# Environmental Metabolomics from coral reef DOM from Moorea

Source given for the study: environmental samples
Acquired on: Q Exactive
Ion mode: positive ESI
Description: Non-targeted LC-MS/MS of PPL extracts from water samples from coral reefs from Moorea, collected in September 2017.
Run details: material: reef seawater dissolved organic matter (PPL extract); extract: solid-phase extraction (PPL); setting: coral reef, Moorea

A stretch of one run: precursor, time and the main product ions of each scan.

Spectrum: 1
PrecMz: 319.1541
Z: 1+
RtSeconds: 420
mass: [171.1169, 213.1276, 241.1224, 255.1389, 259.1346, 273.1490, 283.1334, 301.1435, 301.1798, 319.1535]
intensity: [35.5, 37.5, 40.4, 47.6, 32.5, 33.4, 34.0, 77.9, 35.9, 100.0]

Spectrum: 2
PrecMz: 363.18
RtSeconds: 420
mass: [115.0755, 129.0183, 139.0028, 157.0134, 185.0811, 217.0344, 299.1642, 317.1753, 345.1698, 363.1795]
intensity: [100.0, 59.5, 6.6, 14.9, 14.3, 5.5, 4.9, 3.3, 6.9, 13.0]

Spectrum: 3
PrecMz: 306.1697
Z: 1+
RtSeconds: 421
mass: [149.0599, 151.0754, 197.1326, 215.1433, 225.1277, 227.1432, 243.1381, 253.1223, 271.1329, 289.1433]
intensity: [13.4, 11.7, 15.1, 13.2, 24.8, 12.6, 33.3, 8.4, 100.0, 69.1]

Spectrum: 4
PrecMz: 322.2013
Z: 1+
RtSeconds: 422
mass: [121.0649, 124.0759, 138.0916, 154.1228, 192.1384, 220.1333, 286.1804, 304.1906, 305.1377, 322.2015]
intensity: [13.2, 8.2, 3.5, 2.9, 2.7, 5.9, 4.7, 26.6, 2.7, 100.0]

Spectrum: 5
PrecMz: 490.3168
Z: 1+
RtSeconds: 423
mass: [81.0702, 93.0698, 95.0857, 109.0652, 110.0965, 111.0807, 133.1016, 416.3199, 472.3053, 490.3177]
intensity: [6.5, 9.1, 7.6, 6.4, 72.6, 5.9, 6.3, 9.9, 36.7, 100.0]

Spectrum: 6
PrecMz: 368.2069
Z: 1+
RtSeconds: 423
mass: [101.0598, 112.1122, 287.1640, 305.1380, 305.1745, 315.1588, 333.1697, 351.1431, 351.1807, 368.2090]
intensity: [100.0, 69.2, 53.3, 13.1, 21.5, 27.3, 65.2, 16.2, 40.0, 16.9]

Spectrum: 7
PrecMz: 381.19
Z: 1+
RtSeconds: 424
mass: [107.0857, 115.0754, 116.0788, 285.1485, 299.1640, 303.1590, 317.1748, 345.1701, 363.1814, 381.1891]
intensity: [54.3, 100.0, 51.1, 51.7, 50.0, 49.3, 56.7, 57.8, 61.4, 73.0]

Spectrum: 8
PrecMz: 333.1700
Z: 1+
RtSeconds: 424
mass: [107.0857, 171.1172, 173.1327, 185.1323, 243.1750, 269.1537, 287.1643, 315.1590, 315.1961, 333.1686]
intensity: [21.8, 25.1, 28.1, 29.9, 29.5, 27.3, 34.4, 45.2, 20.7, 100.0]

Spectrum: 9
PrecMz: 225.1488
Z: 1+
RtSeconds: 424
mass: [95.0856, 107.0856, 109.1013, 121.1013, 147.1169, 149.0963, 165.1275, 189.1275, 207.1382, 225.1487]
intensity: [8.8, 13.0, 100.0, 17.9, 19.7, 27.7, 12.4, 16.2, 18.3, 31.1]

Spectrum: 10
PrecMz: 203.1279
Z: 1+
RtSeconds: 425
mass: [79.0545, 83.0857, 93.0700, 97.1013, 107.0856, 125.0962, 135.0804, 153.0911, 157.1015, 203.1273]
intensity: [8.2, 18.5, 7.7, 79.4, 31.6, 100.0, 17.6, 13.8, 14.1, 34.6]

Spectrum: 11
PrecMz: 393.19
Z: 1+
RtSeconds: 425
mass: [107.0856, 119.0854, 173.0965, 187.1120, 269.1533, 315.1585, 329.1744, 357.1693, 375.1801, 393.1893]
intensity: [22.6, 21.8, 23.4, 22.5, 25.1, 29.3, 23.4, 23.7, 44.7, 100.0]

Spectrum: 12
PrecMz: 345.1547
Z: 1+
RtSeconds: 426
mass: [129.0183, 139.0026, 147.0288, 157.0133, 183.0653, 185.0810, 201.0757, 213.0758, 217.0344, 257.1380]
intensity: [100.0, 13.5, 4.1, 33.6, 22.0, 36.8, 3.7, 3.2, 7.7, 4.3]

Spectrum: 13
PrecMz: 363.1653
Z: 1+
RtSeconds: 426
mass: [115.0754, 129.0183, 139.0026, 147.0289, 157.0133, 183.0653, 185.0809]
intensity: [100.0, 35.3, 4.3, 3.3, 10.6, 9.8, 11.9]

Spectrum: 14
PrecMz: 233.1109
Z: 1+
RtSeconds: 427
mass: [83.0857, 151.0326, 233.1109]
intensity: [3.4, 65.7, 100.0]

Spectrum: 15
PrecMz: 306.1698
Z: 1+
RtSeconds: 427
mass: [93.0699, 147.0441, 151.0754, 197.1325, 207.1170, 215.1432, 225.1275, 243.1379, 271.1328, 289.1430]
intensity: [14.2, 6.4, 11.2, 9.3, 8.1, 9.4, 35.5, 29.4, 44.4, 100.0]

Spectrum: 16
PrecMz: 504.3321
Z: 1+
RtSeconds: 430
mass: [81.0702, 93.0702, 95.0495, 95.0859, 107.0857, 109.0651, 110.0966, 123.0809, 486.3225, 504.3337]
intensity: [7.7, 9.2, 8.0, 6.9, 7.9, 6.9, 83.9, 7.8, 32.8, 100.0]

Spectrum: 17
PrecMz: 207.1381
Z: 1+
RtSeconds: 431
mass: [107.0856, 109.1013, 119.0856, 147.1169, 149.0962, 151.0755, 161.1326, 165.1275, 189.1275, 207.1381]
intensity: [34.2, 58.6, 31.3, 60.9, 34.6, 71.9, 28.1, 63.2, 63.8, 100.0]

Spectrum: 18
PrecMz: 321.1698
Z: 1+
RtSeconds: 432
mass: [107.0855, 145.1017, 159.1172, 221.1538, 243.1381, 257.1538, 275.1641, 285.1486, 303.1592, 321.1689]
intensity: [33.7, 23.7, 25.2, 34.1, 32.2, 34.8, 26.0, 26.0, 54.6, 100.0]

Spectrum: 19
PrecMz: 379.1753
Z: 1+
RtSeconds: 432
mass: [119.0858, 145.1016, 301.1428, 315.1591, 319.1173, 333.1702, 343.1564, 361.1620, 361.2048, 379.1733]
intensity: [33.7, 32.1, 33.4, 30.7, 47.5, 30.8, 31.8, 41.3, 31.7, 100.0]

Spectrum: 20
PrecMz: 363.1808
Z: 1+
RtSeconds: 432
mass: [115.0756, 119.0856, 157.1018, 257.1538, 271.1693, 299.1640, 317.1747, 327.1591, 345.1697, 363.1795]
intensity: [30.8, 23.8, 22.3, 22.1, 23.7, 37.7, 33.1, 31.5, 44.2, 100.0]

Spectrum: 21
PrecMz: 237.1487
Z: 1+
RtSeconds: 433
mass: [125.0234, 137.0962, 159.1170, 163.1121, 177.0911, 177.1273, 179.1068, 199.0966, 219.1380, 237.1484]
intensity: [28.0, 4.4, 3.2, 3.3, 3.6, 3.1, 5.7, 100.0, 5.4, 67.1]

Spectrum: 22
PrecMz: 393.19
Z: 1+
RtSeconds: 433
mass: [105.0699, 107.0855, 119.0855, 133.1013, 171.1169, 173.0959, 269.1531, 329.1745, 375.1776, 393.1892]
intensity: [27.6, 31.7, 26.2, 28.1, 26.5, 27.1, 26.6, 34.5, 33.0, 100.0]

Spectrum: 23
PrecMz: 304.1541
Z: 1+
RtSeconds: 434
mass: [147.0441, 149.0598, 197.1325, 208.0884, 223.1120, 225.1275, 241.1224, 269.1171, 287.1275, 304.1548]
intensity: [22.2, 14.3, 12.1, 5.6, 100.0, 42.0, 28.6, 58.5, 85.4, 5.0]

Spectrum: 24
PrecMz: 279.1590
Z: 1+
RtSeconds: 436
mass: [119.0857, 145.1012, 159.1170, 173.1327, 201.1276, 215.1430, 219.1382, 233.1539, 261.1486, 279.1588]
intensity: [31.1, 33.0, 30.2, 37.7, 31.2, 26.8, 38.0, 34.4, 51.1, 100.0]

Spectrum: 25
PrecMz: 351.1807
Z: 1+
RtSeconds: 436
mass: [95.0856, 107.0857, 145.1014, 159.1169, 171.1171, 273.1484, 287.1642, 315.1584, 333.1691, 351.1788]
intensity: [33.0, 41.8, 33.4, 36.3, 34.1, 36.0, 44.3, 43.6, 64.1, 100.0]

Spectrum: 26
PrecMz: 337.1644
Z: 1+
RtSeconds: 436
mass: [107.0858, 121.1011, 145.1013, 231.1382, 235.1326, 273.1485, 277.1402, 319.1524, 319.1904, 337.1627]
intensity: [18.4, 18.9, 18.8, 21.0, 26.3, 22.9, 19.2, 32.1, 18.7, 100.0]

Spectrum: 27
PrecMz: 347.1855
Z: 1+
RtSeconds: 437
mass: [119.0857, 129.0183, 197.1324, 269.1541, 283.1693, 287.1643, 301.1800, 311.1642, 329.1744, 347.1851]
intensity: [19.9, 31.2, 17.4, 21.1, 29.9, 21.0, 22.4, 20.5, 50.6, 100.0]

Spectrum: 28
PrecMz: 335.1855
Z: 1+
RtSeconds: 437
mass: [107.0856, 119.0856, 133.1012, 171.1168, 243.1383, 271.1695, 299.1642, 317.1383, 317.1751, 335.1847]
intensity: [37.1, 31.4, 33.6, 30.6, 30.9, 46.0, 41.2, 32.9, 67.7, 100.0]

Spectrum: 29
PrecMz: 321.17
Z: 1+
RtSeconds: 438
mass: [107.0856, 145.1015, 159.1171, 173.1328, 243.1380, 257.1538, 261.1489, 275.1643, 303.1591, 321.1691]
intensity: [31.6, 23.1, 24.3, 23.0, 25.2, 30.2, 52.8, 23.7, 55.1, 100.0]

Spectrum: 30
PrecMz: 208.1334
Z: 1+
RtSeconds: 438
mass: [84.9598, 100.0757, 102.9703, 120.9809, 125.9863, 135.0441, 143.9969, 150.0268, 208.1329]
intensity: [36.0, 10.4, 7.8, 3.3, 5.8, 79.5, 13.5, 4.3, 100.0]

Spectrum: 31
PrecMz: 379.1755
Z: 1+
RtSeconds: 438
mass: [95.0855, 107.0857, 269.1540, 301.1427, 315.1589, 333.1692, 343.1570, 343.1902, 361.1616, 379.1732]
intensity: [30.0, 30.5, 38.3, 31.3, 31.4, 31.7, 33.1, 34.3, 45.6, 100.0]

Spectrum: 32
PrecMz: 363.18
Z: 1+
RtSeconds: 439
mass: [107.0854, 115.0754, 157.1014, 159.1169, 285.1482, 299.1641, 317.1747, 327.1591, 345.1698, 363.1790]
intensity: [20.0, 20.2, 22.4, 19.2, 23.7, 32.5, 28.0, 24.5, 46.3, 100.0]

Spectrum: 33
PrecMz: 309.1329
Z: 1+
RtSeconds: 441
mass: [189.0911, 195.1017, 197.0809, 199.0756, 217.0864, 231.1018, 259.0965, 263.1279, 291.1227, 291.1588]
intensity: [31.6, 44.1, 63.4, 48.2, 53.8, 100.0, 42.2, 60.3, 70.0, 27.9]

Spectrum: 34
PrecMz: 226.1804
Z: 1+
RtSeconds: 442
mass: [81.0701, 83.0857, 95.0856, 97.1012, 100.1122, 107.0857, 127.0755, 163.1482, 180.1748, 226.1806]
intensity: [28.1, 21.7, 23.1, 15.5, 19.9, 19.9, 33.9, 34.7, 75.3, 100.0]

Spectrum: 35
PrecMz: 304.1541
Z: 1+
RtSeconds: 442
mass: [147.0441, 149.0598, 197.1325, 208.0882, 223.1120, 225.1275, 241.1224, 269.1171, 287.1275, 304.1546]
intensity: [19.7, 12.0, 17.8, 5.3, 100.0, 51.0, 33.9, 73.2, 67.3, 5.9]

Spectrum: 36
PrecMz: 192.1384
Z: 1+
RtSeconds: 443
mass: [91.0543, 100.0757, 119.0492, 192.1383]
intensity: [3.0, 16.7, 75.5, 100.0]

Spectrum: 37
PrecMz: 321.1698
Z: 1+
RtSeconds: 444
mass: [83.0493, 107.0856, 125.0962, 159.1170, 243.1376, 257.1534, 275.1643, 285.1486, 303.1589, 321.1692]
intensity: [39.7, 42.8, 40.1, 29.7, 27.4, 33.5, 28.6, 24.9, 60.7, 100.0]

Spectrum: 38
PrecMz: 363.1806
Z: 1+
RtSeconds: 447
mass: [115.0755, 129.0183, 157.0134, 257.1547, 285.1475, 299.1641, 317.1749, 327.1588, 345.1698, 363.1793]
intensity: [100.0, 48.2, 17.0, 15.0, 15.5, 24.0, 21.7, 15.5, 27.6, 60.2]

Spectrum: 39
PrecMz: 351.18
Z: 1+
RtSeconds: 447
mass: [109.0648, 119.0856, 145.1012, 157.1013, 273.1482, 287.1643, 315.1590, 333.1693, 333.2067, 351.1789]
intensity: [37.7, 35.1, 36.0, 36.1, 36.5, 49.7, 42.8, 75.3, 37.0, 100.0]

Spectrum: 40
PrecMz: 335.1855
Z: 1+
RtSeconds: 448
mass: [119.0858, 145.1014, 157.1012, 257.1540, 271.1693, 289.1792, 299.1639, 317.1380, 317.1747, 335.1846]
intensity: [30.9, 35.1, 36.6, 31.6, 39.4, 31.1, 35.2, 29.8, 66.7, 100.0]

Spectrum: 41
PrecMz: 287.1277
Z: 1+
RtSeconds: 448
mass: [147.0441, 149.0598, 173.0599, 208.0884, 223.1120, 227.1069, 241.1224, 251.1066, 269.1172, 287.1275]
intensity: [95.6, 19.1, 11.3, 14.8, 100.0, 19.1, 38.5, 8.8, 31.4, 30.6]

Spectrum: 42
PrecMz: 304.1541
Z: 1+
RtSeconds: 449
mass: [147.0440, 149.0597, 173.0596, 197.1324, 208.0882, 223.1118, 241.1222, 269.1170, 287.1274, 304.1539]
intensity: [55.2, 11.4, 4.6, 4.3, 3.9, 71.6, 39.1, 38.5, 100.0, 3.7]

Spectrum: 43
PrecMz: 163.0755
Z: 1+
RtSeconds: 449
mass: [105.0336, 163.0755]
intensity: [100.0, 30.1]

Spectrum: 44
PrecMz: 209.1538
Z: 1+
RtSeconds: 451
mass: [93.0700, 107.0856, 121.1012, 133.1012, 149.0421, 149.0963, 149.1326, 163.0578, 181.1589, 209.1538]
intensity: [22.9, 21.5, 20.2, 9.6, 13.7, 21.8, 20.0, 11.8, 16.4, 100.0]

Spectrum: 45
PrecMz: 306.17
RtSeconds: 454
mass: [93.0699, 105.0700, 149.0598, 151.0755, 197.1326, 215.1433, 225.1277, 243.1380, 271.1329, 289.1434]
intensity: [9.6, 4.9, 45.2, 39.1, 9.1, 10.8, 37.9, 66.7, 80.1, 100.0]

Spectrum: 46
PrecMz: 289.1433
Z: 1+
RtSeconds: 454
mass: [83.0493, 93.0700, 111.0441, 143.0704, 149.0599, 151.0755, 225.1277, 243.1379, 271.1332, 289.1431]
intensity: [28.0, 36.2, 36.0, 100.0, 98.6, 67.5, 60.3, 66.0, 57.9, 40.0]

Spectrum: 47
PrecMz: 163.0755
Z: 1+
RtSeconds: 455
mass: [105.0336, 133.0286, 135.0441, 145.1012, 163.0755]
intensity: [100.0, 3.6, 3.2, 3.1, 31.4]

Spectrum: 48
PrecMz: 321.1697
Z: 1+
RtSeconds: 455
mass: [109.0648, 121.1012, 179.1067, 234.1935, 243.1380, 257.1535, 275.1642, 285.1487, 303.1588, 321.1690]
intensity: [30.1, 31.8, 37.2, 31.8, 28.7, 39.4, 33.4, 28.9, 70.3, 100.0]

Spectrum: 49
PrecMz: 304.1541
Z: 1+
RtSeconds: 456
mass: [147.0441, 149.0597, 197.1324, 208.0883, 223.1119, 241.1223, 251.1066, 269.1171, 287.1275, 304.1541]
intensity: [62.6, 12.3, 13.2, 5.8, 100.0, 50.0, 6.3, 78.9, 91.0, 6.2]

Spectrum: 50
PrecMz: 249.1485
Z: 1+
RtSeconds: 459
mass: [95.0492, 107.0855, 111.0805, 119.0854, 133.1012, 145.1013, 189.1277, 203.1431, 231.1376, 249.1481]
intensity: [77.2, 11.6, 13.1, 10.8, 11.3, 12.6, 16.7, 12.0, 22.1, 100.0]

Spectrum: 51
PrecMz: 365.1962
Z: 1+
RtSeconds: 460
mass: [93.0701, 107.0857, 157.1013, 159.1172, 171.1171, 287.1639, 301.1797, 329.1750, 347.1858, 365.1954]
intensity: [33.4, 39.4, 36.1, 33.5, 36.6, 36.0, 47.2, 40.6, 70.6, 100.0]

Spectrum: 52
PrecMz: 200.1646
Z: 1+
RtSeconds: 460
mass: [81.0701, 85.0649, 95.0856, 105.0700, 119.0856, 121.1013, 123.1168, 147.1169, 165.1275, 183.1381]
intensity: [100.0, 52.2, 98.3, 14.0, 15.7, 12.6, 17.1, 57.0, 41.4, 20.6]

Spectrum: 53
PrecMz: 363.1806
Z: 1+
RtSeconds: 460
mass: [95.0855, 115.0754, 119.0858, 133.1011, 157.1013, 285.1484, 299.1642, 327.1588, 345.1696, 363.1787]
intensity: [36.4, 40.4, 21.9, 22.6, 28.1, 26.4, 24.1, 29.4, 38.0, 100.0]

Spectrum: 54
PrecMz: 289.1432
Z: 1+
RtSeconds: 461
mass: [93.0699, 105.0699, 121.0648, 147.0442, 151.0755, 197.1326, 207.1171, 225.1276, 243.1379, 289.1432]
intensity: [88.8, 35.9, 26.1, 23.2, 73.4, 24.8, 32.3, 69.5, 61.1, 100.0]

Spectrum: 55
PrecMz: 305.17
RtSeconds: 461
mass: [107.0856, 129.0182, 145.1014, 157.1014, 171.1168, 227.1435, 259.0858, 259.1693, 287.1644, 305.1740]
intensity: [25.4, 32.6, 24.1, 24.5, 25.1, 31.7, 30.0, 27.9, 53.3, 100.0]

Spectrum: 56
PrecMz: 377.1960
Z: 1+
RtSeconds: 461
mass: [107.0857, 119.0855, 145.1017, 157.1011, 171.1171, 239.1441, 299.1640, 313.1800, 359.1855, 377.1950]
intensity: [23.1, 26.3, 21.8, 21.7, 22.4, 20.9, 21.5, 28.1, 33.4, 100.0]

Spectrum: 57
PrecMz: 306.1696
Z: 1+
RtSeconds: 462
mass: [93.0699, 105.0699, 147.0441, 151.0754, 197.1325, 207.1170, 225.1276, 243.1380, 271.1327, 289.1433]
intensity: [14.1, 6.0, 6.1, 21.8, 5.3, 8.2, 22.9, 26.7, 10.1, 100.0]

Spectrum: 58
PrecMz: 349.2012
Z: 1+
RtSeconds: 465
mass: [107.0856, 119.0857, 243.1382, 271.1679, 285.1486, 285.1850, 313.1796, 331.1534, 331.1905, 349.2003]
intensity: [31.1, 34.2, 28.8, 31.2, 30.4, 35.8, 41.6, 37.5, 59.5, 100.0]

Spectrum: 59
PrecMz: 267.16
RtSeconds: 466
mass: [97.0649, 119.0857, 121.1011, 189.1274, 193.1226, 207.1381, 217.1224, 235.1329, 249.1485, 267.1602]
intensity: [34.8, 29.0, 25.2, 37.6, 32.3, 100.0, 48.9, 91.8, 48.9, 93.9]

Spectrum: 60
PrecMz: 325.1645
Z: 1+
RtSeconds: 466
mass: [81.0702, 109.0650, 137.0599, 167.0705, 205.1226, 229.1227, 233.1172, 257.1166, 275.1278, 276.1316]
intensity: [38.1, 48.2, 98.9, 49.2, 62.5, 42.4, 100.0, 39.8, 40.6, 36.7]

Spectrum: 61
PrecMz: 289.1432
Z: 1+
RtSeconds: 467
mass: [93.0700, 105.0700, 107.0856, 151.0755, 197.1327, 207.1171, 225.1277, 243.1380, 271.1331, 289.1436]
intensity: [100.0, 29.6, 25.9, 84.6, 25.1, 21.9, 60.0, 60.4, 27.3, 63.8]

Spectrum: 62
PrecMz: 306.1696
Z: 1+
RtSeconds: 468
mass: [93.0699, 105.0699, 107.0855, 151.0754, 197.1325, 207.1169, 225.1275, 243.1380, 271.1328, 289.1432]
intensity: [29.5, 11.5, 11.2, 56.1, 12.7, 13.8, 45.8, 74.9, 48.8, 100.0]

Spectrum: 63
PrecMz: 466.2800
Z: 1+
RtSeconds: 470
mass: [84.0445, 102.0551, 115.0755, 124.0758, 129.0181, 142.0864, 157.0136, 234.1493, 448.2698, 466.2808]
intensity: [9.5, 13.3, 14.8, 8.0, 6.0, 8.6, 8.9, 10.3, 100.0, 69.6]

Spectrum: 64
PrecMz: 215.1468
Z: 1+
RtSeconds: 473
mass: [77.0058, 81.0701, 83.0857, 91.0213, 95.0856, 97.1012, 109.1013, 123.1168, 165.1639, 215.1466]
intensity: [5.8, 4.8, 6.7, 4.7, 10.9, 2.1, 13.2, 2.7, 6.7, 100.0]

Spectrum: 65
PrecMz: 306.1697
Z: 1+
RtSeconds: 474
mass: [93.0700, 105.0700, 121.0648, 149.0598, 151.0755, 197.1326, 225.1278, 243.1381, 271.1329, 289.1434]
intensity: [40.0, 24.0, 12.7, 14.9, 38.1, 15.8, 43.6, 57.5, 49.6, 100.0]

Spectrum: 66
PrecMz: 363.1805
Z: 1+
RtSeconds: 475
mass: [119.0856, 157.1014, 257.1536, 285.1485, 299.1640, 317.1747, 327.1588, 331.1534, 345.1700, 363.1782]
intensity: [24.9, 23.1, 23.0, 24.5, 27.7, 26.7, 28.9, 22.6, 40.5, 100.0]

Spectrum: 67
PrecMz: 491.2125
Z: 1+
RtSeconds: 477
mass: [81.0337, 85.0286, 109.0287, 127.0391, 129.0183, 139.0027, 157.0134, 185.0811, 187.0603, 447.3488]
intensity: [8.0, 5.6, 4.8, 11.5, 100.0, 16.7, 40.3, 51.4, 14.1, 4.4]

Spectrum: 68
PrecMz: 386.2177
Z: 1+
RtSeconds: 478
mass: [103.0390, 105.0699, 133.0648, 164.1071, 173.1327, 181.0868, 206.1542, 224.1648, 294.1699, 337.1644]
intensity: [4.0, 3.6, 21.4, 10.6, 6.5, 3.8, 74.2, 100.0, 9.9, 3.7]

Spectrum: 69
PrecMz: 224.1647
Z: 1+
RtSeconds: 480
mass: [150.0913, 152.1071, 163.0992, 164.1070, 178.1225, 206.1541, 224.1648]
intensity: [2.8, 3.6, 3.1, 21.0, 4.0, 64.4, 100.0]

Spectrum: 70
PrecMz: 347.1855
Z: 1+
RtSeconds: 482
mass: [107.0857, 129.0183, 133.1013, 185.0808, 205.1226, 283.1686, 291.1225, 301.1790, 329.1745, 347.1850]
intensity: [11.4, 43.4, 11.4, 19.0, 16.0, 12.4, 43.1, 15.9, 27.6, 100.0]

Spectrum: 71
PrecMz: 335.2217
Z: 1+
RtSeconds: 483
mass: [95.0856, 173.1327, 205.1225, 217.1227, 219.1383, 243.1381, 299.2000, 305.2110, 317.2110, 335.2215]
intensity: [28.2, 37.1, 32.9, 24.5, 31.2, 39.1, 44.4, 54.9, 100.0, 52.6]

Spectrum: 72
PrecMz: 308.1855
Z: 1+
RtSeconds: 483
mass: [93.0699, 107.0856, 123.0805, 151.0755, 153.0912, 177.0911, 227.1435, 245.1537, 273.1486, 291.1590]
intensity: [4.8, 4.1, 4.5, 19.1, 29.8, 3.4, 9.9, 27.1, 13.4, 100.0]

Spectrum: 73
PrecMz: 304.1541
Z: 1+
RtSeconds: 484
mass: [147.0441, 149.0597, 207.1169, 208.0883, 223.1119, 241.1223, 269.1171, 287.1275]
intensity: [41.4, 12.2, 3.2, 3.4, 100.0, 37.3, 20.9, 68.9]

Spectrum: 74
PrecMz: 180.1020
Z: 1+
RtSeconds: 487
mass: [120.0443, 137.0472, 152.0707, 165.0786, 180.1020]
intensity: [5.7, 28.3, 87.3, 23.9, 100.0]

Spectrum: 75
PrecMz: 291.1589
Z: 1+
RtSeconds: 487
mass: [93.0700, 107.0856, 123.0806, 151.0755, 153.0911, 199.1483, 227.1435, 245.1537, 273.1487, 291.1587]
intensity: [30.1, 28.8, 25.8, 81.9, 100.0, 18.1, 31.5, 94.8, 38.1, 92.6]

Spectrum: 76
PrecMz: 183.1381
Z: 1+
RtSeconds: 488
mass: [81.0701, 91.0543, 93.0699, 105.0700, 107.0856, 123.1169, 125.0962, 133.1012, 151.1119, 183.1380]
intensity: [4.9, 7.4, 100.0, 8.5, 5.1, 6.5, 71.0, 54.8, 21.3, 4.3]

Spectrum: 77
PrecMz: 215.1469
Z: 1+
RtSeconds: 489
mass: [77.0058, 81.0701, 83.0857, 91.0213, 95.0856, 97.1012, 109.1013, 123.1169, 165.1639, 215.1466]
intensity: [6.3, 6.4, 7.3, 4.6, 14.6, 3.9, 16.9, 3.1, 7.0, 100.0]

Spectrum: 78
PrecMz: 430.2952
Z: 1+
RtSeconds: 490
mass: [81.0337, 93.0699, 95.0492, 95.0855, 96.0808, 107.0858, 109.0649, 112.0758, 121.0649, 430.2951]
intensity: [11.7, 14.6, 14.8, 10.9, 80.5, 13.2, 14.3, 76.6, 12.4, 100.0]

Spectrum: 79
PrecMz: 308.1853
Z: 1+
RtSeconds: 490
mass: [93.0699, 107.0857, 151.0755, 153.0911, 217.1594, 227.1433, 245.1537, 273.1487, 276.2150, 291.1589]
intensity: [9.7, 6.2, 18.3, 39.1, 6.5, 22.1, 49.6, 33.8, 13.1, 100.0]

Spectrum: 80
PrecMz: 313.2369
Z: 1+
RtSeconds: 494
mass: [81.0701, 85.1013, 95.0856, 107.0858, 113.0962, 121.1013, 139.1118, 147.1170, 277.2159, 295.2267]
intensity: [40.9, 74.2, 49.7, 33.8, 100.0, 47.4, 30.0, 30.4, 53.2, 91.4]

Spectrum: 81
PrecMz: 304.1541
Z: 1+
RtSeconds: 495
mass: [147.0441, 149.0598, 173.0598, 207.1169, 208.0882, 223.1120, 241.1224, 269.1171, 287.1276, 304.1546]
intensity: [51.0, 39.4, 3.2, 5.6, 3.4, 100.0, 45.5, 18.5, 71.7, 3.6]

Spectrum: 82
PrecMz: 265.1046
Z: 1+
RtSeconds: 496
mass: [133.1013, 145.1015, 149.0236, 151.1120, 159.1172, 187.1116, 205.1221, 247.1323, 247.1692, 265.1047]
intensity: [7.4, 8.8, 12.0, 11.5, 8.6, 9.1, 9.0, 8.0, 8.2, 100.0]

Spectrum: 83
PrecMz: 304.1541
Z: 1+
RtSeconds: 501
mass: [147.0440, 149.0596, 173.0596, 223.1118, 241.1222, 269.1169, 287.1273]
intensity: [100.0, 9.5, 4.2, 47.0, 50.2, 18.6, 65.5]

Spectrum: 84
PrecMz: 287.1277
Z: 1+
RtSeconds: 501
mass: [147.0441, 149.0598, 173.0598, 223.1120, 241.1224, 269.1172, 287.1282]
intensity: [100.0, 9.1, 5.6, 33.9, 19.2, 3.6, 16.8]

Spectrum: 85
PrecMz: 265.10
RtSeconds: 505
mass: [81.0700, 95.0855, 119.0855, 145.1013, 159.1170, 193.0837, 205.1223, 219.1377, 247.1328, 247.1694]
intensity: [59.5, 63.7, 58.6, 78.1, 70.8, 65.0, 88.5, 66.0, 100.0, 77.6]

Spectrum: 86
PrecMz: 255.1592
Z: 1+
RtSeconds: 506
mass: [95.0856, 109.1013, 125.0962, 137.0962, 139.0754, 149.1326, 151.1482, 167.1432, 195.1381, 255.1594]
intensity: [5.4, 17.6, 5.0, 6.9, 13.3, 11.7, 11.2, 9.2, 100.0, 8.4]

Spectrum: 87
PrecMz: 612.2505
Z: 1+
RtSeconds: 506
mass: [89.0598, 97.0285, 99.0441, 109.0285, 127.0390, 129.0183, 139.0026, 157.0133, 185.0809, 259.1541]
intensity: [25.6, 19.4, 81.1, 44.2, 48.8, 100.0, 30.2, 66.7, 74.3, 21.5]

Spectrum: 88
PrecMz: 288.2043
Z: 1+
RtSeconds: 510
mass: [228.2326, 247.1782]
intensity: [3.1, 100.0]

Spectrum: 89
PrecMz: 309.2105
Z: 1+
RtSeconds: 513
mass: [145.0544, 157.0796, 227.1328, 309.2102]
intensity: [44.3, 2.8, 74.2, 100.0]

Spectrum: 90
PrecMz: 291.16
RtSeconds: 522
mass: [151.0756, 153.0912, 189.0913, 203.1069, 217.1227, 231.1381, 241.1224, 245.1535, 259.1329, 291.1584]
intensity: [38.3, 29.4, 29.1, 22.4, 33.1, 74.4, 28.8, 21.7, 100.0, 48.0]

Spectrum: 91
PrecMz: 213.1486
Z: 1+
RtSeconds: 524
mass: [81.0701, 83.0856, 95.0855, 109.0648, 111.0804, 127.0754, 139.0753, 171.1380, 195.1380, 213.1477]
intensity: [3.8, 6.5, 3.2, 5.6, 3.9, 100.0, 12.4, 3.9, 50.8, 16.2]

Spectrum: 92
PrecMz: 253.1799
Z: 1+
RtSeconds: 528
mass: [85.0650, 93.0700, 105.0700, 107.0856, 113.0598, 119.0856, 177.1275, 185.1325, 203.1433, 221.1538]
intensity: [100.0, 36.6, 23.4, 21.9, 48.4, 22.8, 27.9, 20.8, 29.9, 32.5]

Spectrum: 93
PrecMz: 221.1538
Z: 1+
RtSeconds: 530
mass: [85.0649, 93.0699, 95.0492, 95.0855, 105.0699, 107.0856, 161.1325, 185.1325, 203.1431, 221.1537]
intensity: [24.7, 100.0, 44.6, 16.1, 15.3, 18.0, 19.8, 28.1, 30.6, 35.2]

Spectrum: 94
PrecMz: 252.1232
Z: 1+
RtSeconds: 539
mass: [178.0498, 196.0606, 224.0920, 252.1233]
intensity: [2.9, 83.4, 83.1, 100.0]

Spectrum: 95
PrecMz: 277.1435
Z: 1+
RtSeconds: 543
mass: [165.0911, 171.1381, 189.0911, 203.1067, 215.1069, 217.1225, 231.1382, 241.1223, 259.1328, 277.1429]
intensity: [29.1, 32.8, 28.0, 20.9, 24.9, 23.1, 100.0, 39.3, 74.5, 27.0]

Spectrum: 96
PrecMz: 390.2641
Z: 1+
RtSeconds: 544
mass: [86.0966, 93.0699, 97.0649, 132.1020, 145.1012, 187.0966, 226.1443, 294.2062, 373.1859, 390.2692]
intensity: [100.0, 13.2, 16.8, 70.5, 16.2, 16.4, 40.7, 26.0, 17.4, 38.7]

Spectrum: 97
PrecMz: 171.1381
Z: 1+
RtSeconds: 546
mass: [79.0545, 83.0493, 89.0711, 93.0700, 95.0856, 97.0649, 99.0805, 111.1169, 139.1119, 171.1379]
intensity: [7.9, 16.0, 10.1, 11.3, 5.7, 11.6, 51.4, 5.8, 45.6, 100.0]

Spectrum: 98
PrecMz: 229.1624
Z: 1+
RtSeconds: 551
mass: [77.0058, 81.0701, 83.0857, 95.0856, 97.1013, 105.0369, 109.1013, 123.1169, 179.1796, 229.1621]
intensity: [5.9, 8.9, 6.6, 12.3, 8.8, 4.7, 14.5, 11.5, 4.8, 100.0]

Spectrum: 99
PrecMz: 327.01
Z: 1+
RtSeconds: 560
mass: [98.9843, 174.9924, 251.0003]
intensity: [100.0, 17.7, 3.0]

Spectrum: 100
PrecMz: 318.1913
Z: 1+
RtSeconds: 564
mass: [113.0598]
intensity: [100.0]

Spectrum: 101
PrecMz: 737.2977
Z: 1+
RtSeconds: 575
mass: [104.9925, 207.0631, 247.0554, 281.1360, 303.1178, 331.1131, 391.1346]
intensity: [33.3, 15.2, 9.5, 65.5, 54.7, 88.4, 100.0]

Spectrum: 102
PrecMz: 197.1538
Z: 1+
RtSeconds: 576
mass: [81.0702, 95.0857, 97.1013, 109.0650, 109.1014, 123.0806, 127.0755, 141.0911, 151.1484, 197.1539]
intensity: [4.0, 11.0, 4.3, 4.6, 4.8, 14.3, 10.3, 4.7, 5.4, 100.0]

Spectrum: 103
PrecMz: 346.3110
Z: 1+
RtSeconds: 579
mass: [91.0543, 114.0917, 114.1279, 121.0649, 135.0806, 135.1169, 177.1276, 233.1903, 328.2997, 346.3101]
intensity: [2.4, 1.6, 26.0, 2.6, 1.9, 1.8, 5.6, 34.7, 2.5, 100.0]

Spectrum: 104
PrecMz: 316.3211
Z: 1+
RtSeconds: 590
mass: [85.1014, 88.0759, 106.0864, 298.3022, 316.3165]
intensity: [8.5, 48.3, 100.0, 5.1, 73.0]

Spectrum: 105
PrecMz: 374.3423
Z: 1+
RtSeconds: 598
mass: [83.0857, 85.1013, 114.1278, 126.1278, 127.1481, 135.0805, 166.1228, 248.1945, 261.2139, 292.2536]
intensity: [6.2, 100.0, 92.6, 16.9, 9.0, 22.4, 19.4, 13.8, 14.0, 12.7]

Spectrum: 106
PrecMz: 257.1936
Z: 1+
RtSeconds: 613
mass: [77.0058, 81.0701, 83.0857, 95.0856, 97.1013, 109.1013, 111.1170, 123.1169, 137.1326, 257.1933]
intensity: [5.5, 10.2, 6.5, 14.3, 6.7, 11.5, 5.2, 7.5, 4.7, 100.0]

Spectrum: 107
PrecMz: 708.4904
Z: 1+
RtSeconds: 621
mass: [87.0442, 89.0599, 121.0649, 131.0704, 133.0861, 147.0806, 165.0914, 177.1125, 233.1903, 277.2162]
intensity: [24.6, 100.0, 21.6, 10.1, 75.5, 14.2, 12.7, 23.0, 31.6, 45.9]

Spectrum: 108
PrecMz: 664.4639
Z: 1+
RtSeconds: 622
mass: [87.0442, 89.0599, 121.0650, 133.0861, 147.0806, 165.0915, 177.1127, 233.1904, 277.2164, 647.4392]
intensity: [22.3, 100.0, 22.5, 75.3, 15.8, 16.1, 23.6, 32.9, 45.7, 13.1]

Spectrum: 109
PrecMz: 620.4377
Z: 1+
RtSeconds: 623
mass: [87.0443, 89.0599, 121.0650, 133.0861, 165.0911, 177.1126, 233.1903, 270.3156, 277.2164, 603.4107]
intensity: [18.5, 100.0, 24.7, 77.7, 18.3, 22.1, 35.4, 43.0, 49.6, 16.9]

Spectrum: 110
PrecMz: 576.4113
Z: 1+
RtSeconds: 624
mass: [89.0599, 121.0650, 133.0861, 165.0912, 177.1127, 233.1903, 270.3157, 271.3192, 277.2162, 559.3856]
intensity: [45.0, 15.0, 32.7, 12.2, 10.3, 14.1, 100.0, 13.9, 22.0, 11.7]

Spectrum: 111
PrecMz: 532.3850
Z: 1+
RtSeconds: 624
mass: [89.0599, 121.0650, 133.0861, 165.0913, 177.1127, 209.1177, 233.1904, 277.2163, 403.2331, 515.3591]
intensity: [100.0, 41.7, 72.2, 31.0, 20.7, 15.9, 31.5, 43.9, 33.6, 31.1]

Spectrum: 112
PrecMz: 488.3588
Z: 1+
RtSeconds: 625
mass: [89.0599, 121.0649, 133.0861, 165.0913, 177.1126, 209.1175, 233.1903, 277.2162, 359.2069, 471.3323]
intensity: [100.0, 60.9, 74.0, 52.6, 19.3, 20.2, 30.8, 47.6, 77.2, 43.2]

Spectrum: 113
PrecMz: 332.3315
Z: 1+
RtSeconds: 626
mass: [91.0543, 240.2688, 332.3311]
intensity: [34.4, 21.3, 100.0]

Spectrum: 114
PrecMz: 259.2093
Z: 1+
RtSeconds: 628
mass: [77.0058, 81.0701, 83.0857, 85.1014, 87.0264, 91.0213, 95.0856, 97.1013, 111.1169, 259.2091]
intensity: [8.7, 3.3, 13.4, 4.2, 3.5, 4.0, 3.4, 11.3, 4.6, 100.0]

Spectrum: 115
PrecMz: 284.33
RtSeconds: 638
mass: [81.0701, 85.1013, 95.0857, 96.0889, 109.1012, 123.1169, 234.2302, 266.1902, 284.3311]
intensity: [0.7, 0.5, 0.8, 0.5, 0.5, 0.5, 0.8, 0.5, 100.0]

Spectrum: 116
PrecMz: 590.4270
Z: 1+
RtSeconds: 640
mass: [85.1014, 87.0442, 89.0599, 121.0649, 133.0861, 165.0912, 177.1124, 247.2059, 270.3157, 291.2316]
intensity: [22.2, 13.3, 100.0, 25.1, 73.5, 16.4, 20.3, 24.8, 13.2, 44.8]

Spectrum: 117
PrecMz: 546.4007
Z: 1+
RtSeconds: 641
mass: [85.1014, 89.0599, 121.0649, 133.0861, 165.0912, 177.1126, 247.2059, 291.2319, 403.2335, 529.3751]
intensity: [22.7, 100.0, 37.7, 74.4, 27.0, 19.9, 28.4, 40.1, 22.9, 21.9]

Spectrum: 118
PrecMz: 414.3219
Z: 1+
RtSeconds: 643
mass: [85.1014, 89.0598, 93.0700, 121.0649, 133.0860, 165.0913, 209.1174, 271.1541, 397.2951, 414.3160]
intensity: [20.4, 47.4, 7.9, 63.9, 25.4, 47.4, 12.7, 100.0, 8.2, 18.2]
